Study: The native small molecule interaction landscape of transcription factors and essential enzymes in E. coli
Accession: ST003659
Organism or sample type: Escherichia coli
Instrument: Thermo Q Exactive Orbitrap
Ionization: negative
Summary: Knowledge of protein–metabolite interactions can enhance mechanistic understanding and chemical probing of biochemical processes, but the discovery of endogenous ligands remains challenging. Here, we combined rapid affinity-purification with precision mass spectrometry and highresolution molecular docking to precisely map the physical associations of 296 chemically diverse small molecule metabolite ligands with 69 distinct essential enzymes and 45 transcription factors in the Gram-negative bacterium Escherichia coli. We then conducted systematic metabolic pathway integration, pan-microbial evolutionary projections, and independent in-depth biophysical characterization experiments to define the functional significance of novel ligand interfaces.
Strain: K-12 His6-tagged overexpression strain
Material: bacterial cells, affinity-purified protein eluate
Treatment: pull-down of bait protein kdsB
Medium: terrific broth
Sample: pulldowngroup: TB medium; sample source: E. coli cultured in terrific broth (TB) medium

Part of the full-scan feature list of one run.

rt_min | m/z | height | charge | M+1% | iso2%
0.17 | 201.131 | 1.3e4 | - | - | -
0.23 | 192.853 | 1.2e4 | - | - | -
0.23 | 282.865 | 8.0e3 | - | - | -
0.25 | 169.015 | 1.1e4 | - | - | -
0.25 | 186.084 | 1.1e4 | - | - | -
0.27 | 264.160 | 1.1e4 | - | - | -
0.27 | 181.122 | 1.0e4 | - | - | -
0.27 | 134.060 | 9.4e3 | - | - | -
0.30 | 134.046 | 1.1e4 | - | - | -
0.32 | 1481.955 | 1.1e4 | - | - | -
0.32 | 138.909 | 9.5e3 | - | - | -
0.34 | 350.860 | 1.0e5 | - | - | -
0.34 | 274.880 | 7.9e4 | - | - | -
0.34 | 275.880 | 1.3e4 | - | - | -
0.34 | 274.887 | 1.2e4 | - | - | -
0.34 | 270.904 | 9.9e3 | - | - | -
0.34 | 285.170 | 9.7e3 | - | - | -
0.34 | 322.868 | 9.1e3 | - | - | -
0.34 | 161.060 | 8.6e3 | - | - | -
0.36 | 127.050 | 8.5e3 | - | - | -
0.38 | 129.036 | 1.0e4 | - | - | -
0.38 | 311.223 | 9.7e3 | - | - | -
0.38 | 237.149 | 9.5e3 | - | - | -
0.42 | 270.888 | 5.0e4 | - | - | -
0.42 | 197.909 | 1.4e4 | - | - | -
0.42 | 130.094 | 1.1e4 | - | - | -
0.42 | 242.903 | 7.7e3 | - | - | -
0.45 | 120.044 | 8.7e3 | - | - | -
0.49 | 251.165 | 9.8e3 | - | - | -
0.51 | 134.044 | 2.8e4 | - | - | -
0.51 | 265.144 | 1.2e4 | - | - | -
0.55 | 294.831 | 2.3e4 | - | - | -
0.55 | 178.843 | 2.0e4 | - | - | -
0.55 | 193.910 | 1.9e4 | - | - | -
0.55 | 290.893 | 1.7e4 | - | - | -
0.55 | 368.871 | 1.6e4 | - | - | -
0.55 | 194.978 | 1.5e4 | - | - | -
0.55 | 352.857 | 1.5e4 | - | - | -
0.55 | 348.866 | 1.4e4 | - | - | -
0.55 | 194.833 | 1.3e4 | - | - | -
